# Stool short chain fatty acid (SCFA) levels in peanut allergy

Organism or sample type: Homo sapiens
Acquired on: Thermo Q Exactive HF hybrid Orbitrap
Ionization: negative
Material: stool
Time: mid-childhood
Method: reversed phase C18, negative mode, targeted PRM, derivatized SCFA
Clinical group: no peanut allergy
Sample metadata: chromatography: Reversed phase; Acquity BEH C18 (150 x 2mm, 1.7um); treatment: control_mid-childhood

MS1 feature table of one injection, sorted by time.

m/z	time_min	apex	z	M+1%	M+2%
294.1211	5.34	1.2e4	-	-	-
296.1001	5.35	2.1e4	-	-	-
194.0759	5.35	1.9e4	-	-	-
286.0948	5.35	1.6e4	-	-	-
320.1114	5.35	1.3e4	-	-	-
212.9825	5.35	1.3e4	-	-	-
202.9284	5.35	1.3e4	-	-	-
226.0579	5.35	1.3e4	-	-	-
297.1106	5.36	2.1e4	-	-	-
163.0271	5.36	2.0e4	-	-	-
228.0624	5.36	1.9e4	-	-	-
299.0900	5.36	1.9e4	-	-	-
324.1216	5.36	1.3e4	-	-	-
229.9368	5.36	1.5e4	-	-	-
161.0348	5.36	2.1e4	-	-	-
162.0494	5.36	1.9e4	-	-	-
188.0823	5.36	1.8e4	-	-	-
210.0628	5.36	1.6e4	-	-	-
321.0954	5.36	1.4e4	-	-	-
358.1273	5.36	1.4e4	-	-	-
176.0935	5.36	1.4e4	-	-	-
313.1168	5.36	1.3e4	-	-	-
299.1263	5.36	1.3e4	-	-	-
286.1059	5.37	2.8e4	-	-	-
303.0849	5.37	1.8e4	-	-	-
221.0789	5.37	1.6e4	-	-	-
257.0894	5.37	1.6e4	-	-	-
245.0680	5.37	1.6e4	-	-	-
261.0995	5.37	1.5e4	-	-	-
258.1109	5.37	1.4e4	-	-	-
285.1107	5.37	4.1e4	-	-	-
172.0720	5.37	2.0e4	-	-	-
230.0781	5.37	2.0e4	-	-	-
330.1322	5.37	1.7e4	-	-	-
171.0305	5.37	1.7e4	-	-	-
161.0547	5.37	1.6e4	-	-	-
339.1324	5.37	1.5e4	-	-	-
163.0697	5.37	1.4e4	-	-	-
160.0701	5.37	1.4e4	-	-	-
281.0894	5.37	1.4e4	-	-	-
335.1111	5.37	1.3e4	-	-	-
182.9209	5.38	2.3e4	-	-	-
216.0623	5.40	1.9e4	-	-	-
179.0648	5.40	1.4e4	-	-	-
275.1264	5.40	1.2e4	-	-	-
154.8975	5.40	1.1e4	-	-	-
218.9457	5.40	1.4e4	-	-	-
174.9142	5.40	1.0e4	-	-	-
202.9284	5.40	1.2e4	-	-	-
182.0467	5.41	2.0e4	-	-	-
243.0735	5.41	1.6e4	-	-	-
328.9038	5.41	1.4e4	-	-	-
194.0929	5.41	1.3e4	-	-	-
286.0948	5.41	1.3e4	-	-	-
224.0939	5.41	1.2e4	-	-	-
163.0254	5.41	1.9e4	-	-	-
267.1101	5.41	1.5e4	-	-	-
280.0953	5.41	1.4e4	-	-	-
257.0893	5.41	1.4e4	-	-	-
249.0740	5.41	1.3e4	-	-	-
210.9401	5.41	1.3e4	-	-	-
329.1006	5.41	1.3e4	-	-	-
223.0470	5.41	1.2e4	-	-	-
212.9825	5.42	1.4e4	-	-	-
254.9169	5.42	1.3e4	-	-	-
253.0578	5.42	1.2e4	-	-	-
420.2733	5.42	3.6e4	-	-	-
228.0989	5.42	1.4e4	-	-	-
217.0496	5.42	1.2e4	-	-	-
226.0579	5.43	1.3e4	-	-	-
156.9397	5.43	1.2e4	-	-	-
294.1099	5.43	4.4e4	-	-	-
221.0789	5.43	1.5e4	-	-	-
169.8327	5.43	1.3e4	-	-	-
174.9963	5.43	1.0e4	-	-	-
340.1161	5.44	1.6e4	-	-	-
349.9376	5.44	1.5e4	-	-	-
209.9349	5.44	1.1e4	-	-	-
209.1039	5.45	1.3e4	-	-	-
282.0731	5.45	2.3e4	-	-	-
171.9331	5.45	1.4e4	-	-	-
159.8930	5.45	1.3e4	-	-	-
252.9034	5.45	1.2e4	-	-	-
288.1104	5.46	1.9e4	-	-	-
243.0886	5.46	1.5e4	-	-	-
178.0808	5.46	1.4e4	-	-	-
309.0954	5.46	1.4e4	-	-	-
199.0833	5.46	1.3e4	-	-	-
190.8878	5.47	1.6e4	-	-	-
154.8975	5.47	1.2e4	-	-	-
272.0902	5.47	1.7e4	-	-	-
273.0742	5.47	1.4e4	-	-	-
321.0953	5.47	1.1e4	-	-	-
160.0701	5.47	1.5e4	-	-	-
266.8826	5.48	1.2e4	-	-	-
238.0833	5.48	2.0e4	-	-	-
287.1263	5.48	1.9e4	-	-	-
346.1269	5.48	1.4e4	-	-	-
281.1157	5.48	1.4e4	-	-	-
243.0735	5.48	1.3e4	-	-	-
174.9143	5.48	1.1e4	-	-	-
268.1132	5.49	4.0e4	-	-	-
227.9665	5.49	1.4e4	-	-	-
331.9326	5.49	1.4e4	-	-	-
249.1105	5.49	1.1e4	-	-	-
195.9765	5.49	1.2e4	-	-	-
188.0673	5.49	1.1e4	-	-	-
211.0622	5.50	1.5e4	-	-	-
244.0949	5.50	1.5e4	-	-	-
216.0623	5.50	1.4e4	-	-	-
156.8940	5.50	1.2e4	-	-	-
210.9401	5.50	1.2e4	-	-	-
156.9397	5.50	1.2e4	-	-	-
281.0891	5.50	1.5e4	-	-	-
257.0893	5.50	1.5e4	-	-	-
313.1057	5.51	1.9e4	-	-	-
299.0899	5.51	1.8e4	-	-	-
224.0938	5.51	1.4e4	-	-	-
313.1168	5.51	1.2e4	-	-	-
159.8929	5.51	1.3e4	-	-	-
169.8327	5.51	1.3e4	-	-	-
183.0403	5.51	1.2e4	-	-	-
238.0732	5.51	1.7e4	-	-	-
199.0833	5.51	1.5e4	-	-	-
188.0657	5.51	1.5e4	-	-	-
339.1325	5.51	1.5e4	-	-	-
296.1265	5.51	1.4e4	-	-	-
261.0994	5.51	1.4e4	-	-	-
290.1009	5.51	1.4e4	-	-	-
284.1266	5.51	1.3e4	-	-	-
185.0674	5.51	1.2e4	-	-	-
243.9468	5.52	1.1e4	-	-	-
265.0943	5.52	3.9e4	-	-	-
270.0998	5.52	1.9e4	-	-	-
233.9845	5.52	1.6e4	-	-	-
219.0996	5.52	1.6e4	-	-	-
228.0522	5.52	1.5e4	-	-	-
283.1052	5.52	1.5e4	-	-	-
245.0680	5.52	1.5e4	-	-	-
254.1047	5.52	1.5e4	-	-	-
294.1210	5.52	1.4e4	-	-	-
178.0808	5.52	1.4e4	-	-	-
267.1100	5.52	1.3e4	-	-	-
221.0789	5.52	1.3e4	-	-	-
251.0898	5.52	1.3e4	-	-	-
326.1007	5.52	1.2e4	-	-	-
286.0947	5.53	1.5e4	-	-	-
280.0953	5.53	1.5e4	-	-	-
205.0839	5.53	1.4e4	-	-	-
172.0718	5.53	1.3e4	-	-	-
194.0452	5.53	1.3e4	-	-	-
218.9457	5.53	1.1e4	-	-	-
265.9106	5.53	2.1e4	-	-	-
181.0514	5.54	1.6e4	-	-	-
170.0118	5.54	1.5e4	-	-	-
272.1154	5.54	1.4e4	-	-	-
225.0549	5.54	1.4e4	-	-	-
325.1168	5.54	1.3e4	-	-	-
330.1321	5.54	1.3e4	-	-	-
171.9330	5.54	1.3e4	-	-	-
268.8798	5.54	1.2e4	-	-	-
156.9397	5.54	1.2e4	-	-	-
237.8879	5.55	1.3e4	-	-	-
294.8701	5.56	9.9e3	-	-	-
151.0139	5.56	1.2e4	-	-	-
203.8685	5.56	2.5e4	-	-	-
183.0403	5.56	1.4e4	-	-	-
249.0739	5.56	1.4e4	-	-	-
176.0934	5.56	1.3e4	-	-	-
226.0498	5.56	1.2e4	-	-	-
266.8826	5.57	1.2e4	-	-	-
233.9844	5.57	1.2e4	-	-	-
304.1053	5.57	1.5e4	-	-	-
296.1265	5.57	1.5e4	-	-	-
267.1101	5.57	1.4e4	-	-	-
156.0769	5.57	1.4e4	-	-	-
299.1263	5.57	1.3e4	-	-	-
185.0674	5.57	1.3e4	-	-	-
192.0601	5.57	1.3e4	-	-	-
272.1154	5.57	1.2e4	-	-	-
163.0085	5.57	1.2e4	-	-	-
239.0683	5.58	1.8e4	-	-	-
243.0887	5.58	1.5e4	-	-	-
161.0555	5.58	1.5e4	-	-	-
304.1165	5.58	1.5e4	-	-	-
169.0246	5.58	1.4e4	-	-	-
273.0742	5.58	1.4e4	-	-	-
195.9765	5.59	1.7e4	-	-	-
156.9149	5.59	1.4e4	-	-	-
281.0891	5.59	1.3e4	-	-	-
268.8797	5.59	1.1e4	-	-	-
172.8671	5.59	9.9e3	-	-	-
297.1106	5.61	2.4e4	-	-	-
284.0902	5.61	1.9e4	-	-	-
210.0628	5.61	1.5e4	-	-	-
233.9845	5.61	1.5e4	-	-	-
325.1168	5.61	1.5e4	-	-	-
203.0762	5.61	1.5e4	-	-	-
194.0758	5.61	1.4e4	-	-	-
265.1055	5.61	1.4e4	-	-	-
